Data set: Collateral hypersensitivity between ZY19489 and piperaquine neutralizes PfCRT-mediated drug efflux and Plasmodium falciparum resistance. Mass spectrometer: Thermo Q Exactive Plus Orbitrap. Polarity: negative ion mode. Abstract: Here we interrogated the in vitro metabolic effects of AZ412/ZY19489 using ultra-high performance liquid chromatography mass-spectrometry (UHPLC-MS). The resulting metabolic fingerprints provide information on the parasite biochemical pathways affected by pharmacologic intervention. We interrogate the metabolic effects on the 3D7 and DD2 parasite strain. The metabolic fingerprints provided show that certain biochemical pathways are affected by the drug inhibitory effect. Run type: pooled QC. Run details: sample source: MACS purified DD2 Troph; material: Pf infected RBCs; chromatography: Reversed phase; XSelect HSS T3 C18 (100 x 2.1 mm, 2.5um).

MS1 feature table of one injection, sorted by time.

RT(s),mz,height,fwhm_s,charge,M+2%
1147,329.209,1.1e5,15,-,-
1147,497.397,1.1e5,7,-,-
1147,638.954,7.4e4,4,-,-
1147,335.170,7.4e4,10,-,-
1147,370.308,6.5e4,4,-,-
1147,386.328,6.3e4,5,-,-
1148,469.365,2.3e5,7,1,-
1148,283.155,1.7e5,5,-,-
1148,340.286,1.4e5,7,-,-
1148,352.286,9.1e4,6,-,-
1148,352.190,7.9e4,7,-,-
1149,376.234,1.6e5,6,-,-
1149,409.344,1.5e5,6,-,-
1149,309.182,1.6e5,7,-,-
1150,255.208,2.8e5,16,1,-
1150,251.213,1.8e5,5,-,-
1150,445.187,4.5e5,4,1,-
1150,250.145,2.4e5,12,-,-
1150,525.391,2.1e5,6,1,-
1150,304.169,2.0e5,10,-,-
1150,291.185,1.7e5,13,-,-
1150,304.192,1.2e5,6,-,-
1150,368.208,1.2e5,53,-,-
1150,422.365,1.1e5,5,-,-
1150,375.197,8.6e4,4,-,-
1150,498.392,8.1e4,5,-,-
1150,540.402,7.1e4,5,-,-
1150,306.166,6.9e4,9,-,-
1151,338.271,5.7e5,6,1,-
1151,485.360,5.6e5,4,1,-
1151,335.211,5.1e5,6,1,30
1151,347.205,4.8e5,6,1,28
1151,291.172,3.1e5,5,-,-
1151,324.182,2.5e5,17,-,-
1151,511.376,2.0e5,5,1,-
1151,250.218,1.9e5,5,-,-
1151,345.240,1.8e5,10,-,-
1151,278.153,1.7e5,5,-,-
1151,308.260,1.6e5,6,-,-
1151,469.329,1.6e5,6,-,-
1151,393.240,1.5e5,13,-,-
1151,267.172,1.2e5,9,-,-
1151,376.193,1.2e5,4,-,-
1151,322.276,1.2e5,5,-,-
1151,542.418,1.1e5,5,-,-
1151,541.386,1.0e5,5,-,-
1151,482.386,9.6e4,5,-,-
1151,369.248,8.7e4,23,-,-
1151,539.371,8.7e4,7,-,-
1151,527.407,8.4e4,5,-,-
1151,362.230,8.1e4,6,-,-
1151,420.200,8.1e4,4,-,-
1151,419.204,7.9e4,3,-,-
1151,552.402,7.2e4,4,-,-
1152,524.407,9.9e4,5,-,-
1153,368.317,5.4e5,6,1,-
1153,416.227,5.1e5,5,1,-
1153,553.386,3.8e5,5,1,-
1153,372.220,2.7e5,5,-,-
1153,415.231,2.5e5,5,-,-
1153,621.413,1.2e5,4,-,-
1153,370.235,1.2e5,5,-,-
1153,593.418,7.5e4,5,-,-
1153,592.434,7.4e4,4,-,-
1153,591.402,7.2e4,5,-,-
1153,444.219,6.4e4,5,-,-
1153,300.182,4.8e5,24,1,-
1153,317.200,2.5e5,6,-,-
1153,415.355,2.3e5,6,1,-
1153,346.179,1.6e5,5,-,-
1153,335.198,1.3e5,8,-,-
1153,319.197,8.1e4,5,-,-
1153,381.313,7.9e4,6,-,-
1153,537.355,7.1e4,5,-,-
1153,471.260,6.8e4,3,-,-
1153,566.418,6.4e4,5,-,-
1153,398.219,6.4e4,40,-,-
1154,397.307,2.9e5,7,1,-
1154,444.973,2.1e5,5,-,-
1154,254.213,1.3e5,7,-,-
1154,357.313,1.1e5,13,-,-
1154,332.187,8.6e4,29,-,-
1154,402.206,8.2e4,13,-,-
1154,321.255,6.5e4,9,-,-
1154,329.245,4.9e5,6,1,-
1154,935.226,2.8e5,6,1,-
1154,316.169,2.5e5,14,1,32
1154,434.311,1.7e5,4,-,-
1154,367.224,1.3e5,43,-,-
1154,290.153,9.7e4,5,-,-
1154,433.314,7.6e4,4,-,-
1154,283.239,7.1e4,8,-,-
1155,319.216,5.1e5,5,1,34
1155,293.176,1.6e5,5,-,-
1155,346.235,6.4e4,3,-,-
1156,252.197,2.4e5,23,1,-
1156,313.166,1.3e5,6,-,-
1156,327.266,8.2e4,8,-,-
1156,423.360,1.8e5,6,1,-
1156,356.281,8.1e4,5,-,-
1156,417.319,7.0e4,3,-,-
1157,374.309,5.6e5,6,1,-
1157,418.316,1.4e5,6,-,-
1157,373.312,1.2e5,5,-,-
1157,394.294,1.0e5,5,-,-
1157,361.227,9.8e4,13,-,-
1157,346.260,3.9e5,5,1,-
1158,332.245,4.6e5,5,1,-
1158,281.176,2.7e5,8,1,-
1158,395.328,2.1e5,6,1,-
1158,350.175,7.5e4,6,-,-
1158,364.250,6.6e4,6,-,-
1158,335.170,6.5e4,3,-,-
1159,309.255,5.4e5,5,1,-
1159,415.318,4.5e5,6,1,-
1159,380.208,3.9e5,7,1,-
1159,391.274,2.8e5,6,1,28
1159,264.137,2.1e5,5,-,-
1159,323.198,1.1e5,44,-,-
1159,384.312,1.0e5,13,-,-
1159,541.459,8.4e4,3,-,-
1159,266.135,7.7e4,4,-,-
1159,418.293,6.9e4,3,-,-
1159,277.145,6.8e4,5,-,-
1159,301.250,6.7e4,29,-,-
1159,353.209,8.7e4,36,-,-
1160,274.166,2.3e5,6,-,-
1160,453.334,9.7e4,6,-,-
1160,526.459,7.5e4,7,-,-
1160,470.397,7.4e4,8,-,-
1160,353.281,3.9e5,9,-,-
1160,336.219,3.0e5,26,1,-
1160,394.224,2.4e5,20,-,-
1160,330.185,2.4e5,5,1,47
1160,359.211,1.6e5,11,-,-
1160,385.235,1.4e5,17,-,-
1160,688.951,1.2e5,5,-,-
1160,302.190,1.2e5,5,-,-
1160,375.206,1.1e5,6,-,-
1160,388.226,1.1e5,9,-,-
1160,269.140,8.7e4,7,-,-
1160,578.418,8.2e4,6,-,-
1160,275.187,8.1e4,7,-,-
1160,260.142,7.8e4,3,-,-
1160,322.197,7.5e4,10,-,-
1160,471.344,7.4e4,6,-,-
1160,284.151,7.1e4,6,-,-
1160,293.140,6.7e4,3,-,-
1160,291.208,6.5e4,22,-,-
1161,323.234,3.6e5,12,1,-
1161,399.250,3.2e5,20,1,-
1161,525.391,1.4e5,5,-,-
1161,509.396,1.1e5,6,-,-
1161,406.243,8.7e4,8,-,-
1161,521.360,7.2e4,6,-,-
1161,420.276,7.1e4,5,-,-
1161,377.209,6.9e4,13,-,-
1161,402.250,6.6e4,7,-,-
1161,890.160,6.5e4,2,-,-
1161,382.308,1.8e5,6,-,-
1161,304.156,9.6e4,10,-,-
1162,336.303,2.3e5,6,-,-
1162,376.234,2.2e5,6,-,-
1162,320.200,2.0e5,17,-,-
1162,537.391,9.1e4,7,-,-
1162,424.355,8.8e4,10,-,-
1162,422.364,8.2e4,5,-,-
1162,354.284,8.0e4,8,-,-
1162,405.240,6.9e4,25,-,-
1163,460.029,4.9e5,5,-,-
1163,314.234,3.8e5,9,1,-
1163,391.978,2.6e5,5,-,-
1163,317.216,2.5e5,7,-,-
1163,334.180,2.2e5,10,-,-
1163,316.249,1.9e5,6,-,-
1163,446.014,1.6e5,5,-,-
1163,352.190,1.6e5,6,-,-
1163,459.033,1.2e5,5,-,-
1163,435.985,1.2e5,4,-,-
1163,393.975,1.1e5,5,-,-
1163,499.412,7.4e4,16,-,-
1163,336.177,7.2e4,5,-,-
1163,357.240,4.9e5,13,1,-
1163,288.218,2.6e5,6,-,-
1163,351.229,1.8e5,39,-,-
1163,390.212,9.7e4,6,-,-
1163,593.418,9.0e4,3,-,-
1163,444.053,8.3e4,3,-,-
1163,265.145,8.2e4,6,-,-
1163,553.386,7.5e4,4,-,-
1163,370.187,6.6e4,7,-,-
1164,286.203,4.8e5,16,1,-
1164,339.302,4.5e5,8,-,-
1164,279.208,3.2e5,8,1,-
1164,362.217,2.2e5,6,-,-
1164,361.220,1.2e5,5,-,-
1164,310.239,9.1e4,11,-,-
1164,346.179,8.2e4,10,-,-
1164,402.211,5.5e5,5,1,-
1164,331.180,4.8e5,9,-,-
1164,311.975,3.7e5,5,-,-
1164,385.308,3.5e5,7,1,-
1164,372.240,3.0e5,16,1,-
1164,401.215,2.6e5,5,-,-
1164,251.177,2.3e5,5,-,-
1164,285.219,1.9e5,21,-,-
1164,318.229,1.5e5,11,-,-
1164,333.177,1.4e5,9,-,-
1164,592.397,1.3e5,3,-,-
1164,283.203,1.2e5,20,-,-
1164,378.193,1.0e5,17,-,-
1164,372.220,1.0e5,5,-,-
1164,595.397,8.2e4,4,-,-
1164,593.381,6.7e4,3,-,-
1164,431.255,6.6e4,11,-,-
1164,429.207,6.5e4,3,-,-
1164,323.271,6.3e4,3,-,-
1165,355.224,6.0e5,11,1,-
1165,315.193,2.6e5,5,-,-
1165,334.203,1.5e5,73,-,-
1165,377.245,1.4e5,22,-,-
1165,306.172,1.3e5,31,-,-
1165,430.204,1.1e5,4,-,-
1165,606.412,8.5e4,5,-,-
1165,474.210,7.1e4,2,-,-
1165,276.054,6.9e4,46,-,-
1165,358.198,6.8e4,7,-,-
1165,607.397,6.7e4,3,-,-
1165,358.204,6.4e4,3,-,-
1165,349.190,7.6e4,24,-,-
1165,260.045,7.5e4,40,-,-
1166,366.229,5.6e5,21,1,-
1166,313.214,3.4e5,27,-,-
1166,258.207,1.9e5,6,-,-
1166,309.171,1.6e5,9,-,-
1166,346.203,1.6e5,25,-,-
1166,337.214,1.2e5,36,-,-
1166,321.255,1.0e5,5,-,-
1166,264.034,8.9e4,42,-,-
1166,283.155,8.6e4,4,-,-
1166,473.396,7.6e4,18,-,-
1166,305.049,7.3e4,29,-,-
1166,387.250,7.0e4,40,-,-
1166,333.255,6.4e4,6,-,-
1167,372.251,4.3e5,6,1,12
1167,457.401,2.6e5,6,1,-
1167,381.240,2.1e5,37,-,-
1167,345.195,1.8e5,7,-,-
1167,652.601,1.1e5,3,-,-
1167,331.232,9.4e4,23,-,-
1167,414.286,6.9e4,5,-,-
1167,313.250,3.8e5,5,1,-
1167,423.323,3.6e5,10,1,-
1167,349.227,2.8e5,6,-,-
1167,360.259,9.9e4,7,-,-
1167,351.224,9.0e4,4,-,-
1167,364.261,8.8e4,4,-,-
1167,358.260,7.7e4,7,-,-
1167,371.219,7.4e4,12,-,-
1167,645.460,6.8e4,2,-,-
1168,418.316,3.2e5,8,-,-
1168,311.234,2.7e5,26,-,-
1168,373.312,1.9e5,9,-,-
1168,394.294,1.6e5,7,-,-
1168,622.517,1.5e5,3,-,-
1168,417.319,1.4e5,8,-,-
1168,401.266,1.0e5,24,-,-
1168,279.160,8.6e4,13,-,-
1168,467.349,7.4e4,20,-,-
1168,394.271,7.3e4,3,-,-
1168,334.185,6.6e4,3,-,-
1168,255.160,6.5e4,6,-,-
1168,411.262,2.9e5,5,1,-
1168,458.273,1.5e5,5,-,-
1168,661.565,8.0e4,3,-,-
1169,459.270,2.9e5,6,-,-
1169,702.518,2.5e5,4,1,-
1169,697.539,1.6e5,3,-,-
1169,482.282,1.1e5,5,-,-
1169,481.285,8.0e4,3,-,-
1169,268.228,1.6e5,5,-,-
1169,659.476,1.5e5,5,-,-
1169,575.418,8.8e4,3,-,-
1169,539.407,7.9e4,4,-,-
1169,511.375,7.1e4,4,-,-
1169,251.129,7.1e4,4,-,-
1170,373.263,3.6e5,6,1,40
1170,428.313,2.9e5,11,-,-
1170,636.460,2.0e5,3,-,-
1170,332.271,1.6e5,6,-,-
1170,277.145,1.6e5,9,-,-
1170,448.326,1.5e5,7,-,-
1170,455.386,1.0e5,14,-,-
1170,400.282,9.8e4,7,-,-
1170,593.418,8.8e4,3,-,-
1170,313.166,8.0e4,6,-,-
1170,423.360,8.0e4,3,-,-
1170,419.319,7.4e4,6,-,-
1170,392.293,7.1e4,10,-,-
1170,365.208,7.0e4,43,-,-
1170,438.250,7.0e4,46,-,-
1171,315.265,3.1e5,6,-,-
1171,346.239,2.3e5,9,-,-
1171,595.506,1.9e5,5,1,-
1171,383.292,1.6e5,10,-,-
1171,623.439,1.5e5,3,-,-
1171,404.245,1.3e5,15,-,-
1171,348.195,1.2e5,15,-,-
1171,427.354,1.0e5,14,-,-
1171,559.376,9.0e4,3,-,-
1171,580.396,8.5e4,3,-,-
1171,353.197,8.3e4,5,-,-
1171,690.366,7.9e4,2,-,-
1171,337.287,7.8e4,6,-,-
1171,435.250,7.4e4,29,-,-
1171,435.323,7.4e4,2,-,-
1171,377.258,7.0e4,13,-,-
1171,481.365,6.5e4,16,-,-
1171,329.209,4.5e5,5,1,-
1171,726.496,2.5e5,4,1,-
1171,509.360,1.9e5,6,1,-
1171,582.485,1.5e5,3,-,-
1171,322.275,1.4e5,6,-,-
1171,413.339,1.3e5,13,-,-
1171,552.402,1.2e5,4,-,-
1171,496.339,1.1e5,5,-,-
1171,546.355,1.0e5,3,-,-
1172,459.203,6.3e5,5,1,-
1172,293.187,3.1e5,6,1,-
1172,449.174,2.8e5,5,1,35
1172,333.219,1.9e5,7,-,-
1172,332.183,1.7e5,5,-,-
1172,330.193,1.5e5,7,-,-
1172,426.323,1.3e5,6,-,-
1172,517.225,9.1e4,3,-,-
1172,345.203,8.5e4,5,-,-
1172,640.350,8.3e4,3,-,-
1172,395.221,7.4e4,8,-,-
1172,316.249,5.2e5,5,1,-
1172,494.970,4.7e5,5,-,-
1172,409.271,3.4e5,9,1,-
1172,318.171,3.1e5,9,1,-
1172,406.224,1.8e5,7,-,-
1172,263.213,1.5e5,5,-,-
1172,416.277,1.3e5,6,-,-
1172,256.228,1.0e5,5,-,-
1172,396.218,9.9e4,9,-,-
1172,400.290,9.1e4,13,-,-
1172,313.221,8.9e4,8,-,-
1172,368.292,8.5e4,6,-,-
1172,620.428,8.4e4,2,-,-
1172,293.224,7.9e4,10,-,-
1172,477.297,6.7e4,9,-,-
1172,377.208,6.4e4,5,-,-
1173,738.948,1.2e5,5,-,-
1173,391.224,8.5e4,19,-,-
1173,389.258,6.2e5,6,1,28
1173,276.197,1.4e5,6,-,-
1173,630.366,1.4e5,3,-,-
1173,951.258,1.0e5,5,1,-
1173,368.970,9.7e4,3,-,-
1173,486.355,7.5e4,2,-,-
1173,395.364,7.0e4,17,-,-
1174,306.208,4.5e5,6,1,-
1174,250.145,3.3e5,6,-,-
1174,302.234,3.0e5,6,1,-
1174,382.224,2.2e5,26,-,-
1174,753.257,1.4e5,5,-,-
1174,499.376,1.3e5,5,-,-
1174,302.190,1.2e5,5,-,-
1174,479.386,1.2e5,7,-,-
1174,456.259,1.0e5,5,-,-
1174,483.380,8.1e4,6,-,-
1174,386.211,8.0e4,5,-,-
1174,276.054,6.7e4,6,-,-
1175,322.185,3.8e5,3,-,-
1175,321.189,1.6e5,4,-,-
1175,283.239,1.6e5,6,-,-
1175,279.172,1.1e5,5,-,-
1175,405.253,8.9e4,8,-,-
1175,420.222,8.5e4,3,-,-
1175,403.190,7.3e4,3,-,-
1175,328.250,6.5e4,3,-,-
1175,288.218,4.4e5,5,1,-
1175,449.150,3.9e5,5,1,-
1175,364.214,3.7e5,22,1,-
1175,439.354,3.2e5,6,1,-
1175,395.328,2.7e5,5,1,-
1175,363.230,2.6e5,7,1,-
1175,294.219,1.8e5,5,-,-
1175,379.224,1.6e5,7,-,-
1175,336.195,1.6e5,5,-,-
1175,317.224,1.5e5,5,-,-
1175,346.224,1.5e5,14,-,-
1175,319.216,1.4e5,11,-,-
1175,309.171,1.4e5,5,-,-
1175,301.206,1.4e5,4,-,-
1175,480.344,1.3e5,9,-,-
1175,424.235,1.1e5,33,-,-
1175,324.195,1.1e5,3,-,-
